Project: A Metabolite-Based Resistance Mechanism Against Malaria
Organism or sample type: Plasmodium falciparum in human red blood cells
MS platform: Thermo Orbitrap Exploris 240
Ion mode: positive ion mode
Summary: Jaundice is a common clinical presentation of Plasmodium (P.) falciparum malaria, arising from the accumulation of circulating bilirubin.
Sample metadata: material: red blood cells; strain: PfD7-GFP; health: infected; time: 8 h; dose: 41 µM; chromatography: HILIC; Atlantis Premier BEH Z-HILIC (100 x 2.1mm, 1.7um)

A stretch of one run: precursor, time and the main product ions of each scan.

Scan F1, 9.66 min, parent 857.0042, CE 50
    229.7698 | 36
    261.0870 | 100
    301.0671 | 39
    748.1652 | 34

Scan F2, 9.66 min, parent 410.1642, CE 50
    54.5674 | 40
    57.0771 | 56
    94.6310 | 57
    220.3633 | 48
    229.3645 | 45
    239.1051 | 100
    337.2583 | 42

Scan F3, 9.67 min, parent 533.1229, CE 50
    293.0092 | 5
    295.0255 | 100
    336.0508 | 6
    533.1236 | 5

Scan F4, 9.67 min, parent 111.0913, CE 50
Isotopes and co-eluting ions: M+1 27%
    42.1904 | 2
    47.3583 | 3
    70.0651 | 16
    78.8089 | 3
    86.4986 | 3
    107.8668 | 3
    111.0916 | 100

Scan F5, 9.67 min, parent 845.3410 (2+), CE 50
    239.1064 | 100
    261.0874 | 72
    262.3499 | 18
    295.7755 | 15

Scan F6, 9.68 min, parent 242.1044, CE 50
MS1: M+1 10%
    70.0650 | 81
    72.0811 | 35
    88.0756 | 93
    99.0911 | 45
    131.1178 | 100
    133.1234 | 51

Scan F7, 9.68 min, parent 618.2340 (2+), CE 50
    129.5157 | 95
    389.0428 | 95
    522.3350 | 100

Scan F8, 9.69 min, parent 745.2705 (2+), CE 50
    180.7125 | 65
    211.3793 | 64
    228.4375 | 84
    261.0865 | 100
    956.8854 | 76

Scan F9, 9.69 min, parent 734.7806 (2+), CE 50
    156.4760 | 7
    215.2171 | 8
    239.1056 | 100
    277.0534 | 70
    278.0575 | 13
    295.0643 | 14
    515.1495 | 73
    516.1523 | 14
    634.2305 | 8

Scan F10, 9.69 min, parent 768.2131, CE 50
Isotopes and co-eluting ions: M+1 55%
    88.8993 | 24
    93.8752 | 23
    157.1328 | 33
    257.2671 | 25
    262.0100 | 28
    292.0271 | 26
    293.0264 | 100
    448.6882 | 22
    531.1248 | 51
    631.8712 | 27

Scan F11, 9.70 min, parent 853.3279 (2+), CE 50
    157.4084 | 6
    192.2575 | 6
    236.4536 | 6
    239.1059 | 100
    240.1094 | 16
    277.0618 | 45
    279.0602 | 8
    498.1513 | 9
    515.1539 | 9
    557.1685 | 16
    616.1800 | 24

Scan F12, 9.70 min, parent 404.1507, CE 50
    50.0077 | 16
    55.0054 | 15
    74.0237 | 24
    131.1184 | 20
    218.9106 | 18
    225.0143 | 16
    239.1062 | 100
